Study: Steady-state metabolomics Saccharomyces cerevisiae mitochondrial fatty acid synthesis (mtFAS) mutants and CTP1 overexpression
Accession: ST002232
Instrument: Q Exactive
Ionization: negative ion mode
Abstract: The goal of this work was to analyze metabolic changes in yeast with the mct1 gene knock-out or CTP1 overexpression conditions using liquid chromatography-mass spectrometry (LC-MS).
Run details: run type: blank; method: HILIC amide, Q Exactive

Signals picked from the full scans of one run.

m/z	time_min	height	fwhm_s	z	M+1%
132.057	7.80	4.5e6	2	1	7
130.041	7.80	3.9e6	2	1	7
83.025	7.80	3.8e6	1	1	3
120.057	7.80	3.2e6	2	1	7
145.052	7.80	2.7e6	2	1	8
171.068	7.80	2.6e6	2	1	11
134.036	7.80	2.4e6	2	1	7
148.052	7.80	2.4e6	2	1	8
124.052	7.80	2.3e6	1	-	-
157.052	7.80	2.2e6	2	1	9
118.041	7.80	2.2e6	2	1	6
131.037	7.80	2.2e6	2	-	-
115.921	7.82	2.2e6	3	-	-
90.010	7.89	2.2e6	4	-	-
194.906	7.90	4.3e6	1	-	-
109.041	7.98	5.0e6	2	1	5
132.057	7.98	4.1e6	1	1	9
130.041	7.98	3.8e6	1	1	8
91.030	7.98	3.6e6	2	1	5
83.025	7.98	3.4e6	2	1	3
120.057	7.98	3.1e6	2	1	6
145.052	7.98	2.5e6	1	1	8
171.068	7.98	2.3e6	1	1	10
131.037	7.98	2.2e6	2	1	7
124.052	7.98	2.1e6	1	1	6
194.906	8.03	3.3e6	2	-	-
194.906	8.07	3.4e6	2	-	-
136.892	8.07	3.1e6	2	-	-
136.892	8.12	3.9e6	1	-	-
194.906	8.15	4.1e6	1	-	-
109.041	8.16	2.3e6	3	-	-
109.041	8.25	2.8e6	1	-	-
109.041	8.32	3.4e6	1	1	4
132.057	8.32	2.4e6	1	-	-
91.030	8.32	2.3e6	1	-	-
83.025	8.32	2.3e6	1	-	-
130.041	8.36	3.9e6	1	1	6
132.057	8.36	3.5e6	1	1	7
90.010	8.36	3.0e6	1	-	-
120.057	8.36	2.8e6	1	1	7
91.030	8.36	2.8e6	1	-	-
109.041	8.36	2.7e6	2	1	5
131.036	8.36	2.2e6	1	-	-
83.025	8.36	2.1e6	1	-	-
109.041	8.41	4.1e6	1	1	5
132.057	8.41	4.0e6	1	1	7
91.030	8.41	3.6e6	1	1	6
83.025	8.41	2.9e6	1	-	-
120.057	8.41	2.7e6	1	1	6
131.037	8.41	2.1e6	1	-	-
194.906	8.42	6.1e6	1	-	-
135.895	8.42	3.9e6	1	1	4
130.041	8.43	4.0e6	2	1	8
171.068	8.43	2.4e6	2	1	9
157.052	8.43	2.4e6	2	1	9
109.041	8.50	7.1e6	1	1	6
91.030	8.50	5.9e6	1	1	6
132.057	8.50	5.5e6	2	1	7
83.025	8.50	5.0e6	1	-	-
130.041	8.50	4.7e6	2	1	9
120.057	8.50	4.0e6	2	1	7
145.052	8.50	3.5e6	2	1	6
148.052	8.50	3.2e6	2	1	7
134.036	8.50	3.1e6	2	1	6
171.068	8.50	3.0e6	2	1	10
107.037	8.50	3.0e6	2	-	-
118.041	8.50	2.9e6	2	1	8
131.036	8.50	2.8e6	2	1	8
122.036	8.50	2.8e6	2	1	5
157.052	8.50	2.7e6	2	1	8
105.046	8.50	2.7e6	2	1	7
124.052	8.50	2.5e6	1	1	5
136.052	8.50	2.5e6	2	-	-
159.068	8.50	2.3e6	2	1	9
92.026	8.50	2.3e6	2	-	-
93.010	8.50	2.2e6	7	-	-
107.025	8.50	2.1e6	2	-	-
132.057	8.57	3.5e6	2	-	-
179.035	8.58	6.4e6	1	1	11
194.906	8.58	5.9e6	1	-	-
135.895	8.58	4.3e6	1	1	3
109.041	8.59	6.3e6	1	-	-
132.057	8.59	5.0e6	1	-	-
91.030	8.59	5.0e6	1	1	6
130.041	8.59	4.5e6	1	1	7
83.025	8.59	4.1e6	1	-	-
145.052	8.59	3.1e6	1	1	8
148.052	8.59	2.9e6	3	-	-
171.068	8.59	2.7e6	1	1	11
107.037	8.59	2.6e6	3	-	-
105.046	8.59	2.6e6	1	1	6
131.037	8.59	2.6e6	1	-	-
118.041	8.59	2.5e6	1	-	-
124.052	8.59	2.4e6	3	1	4
136.052	8.59	2.3e6	1	1	5
122.036	8.59	2.1e6	1	1	7
109.041	8.61	5.4e6	2	-	-
120.057	8.61	2.5e6	1	1	7
134.036	8.61	2.4e6	2	1	7
194.906	8.62	6.0e6	1	-	-
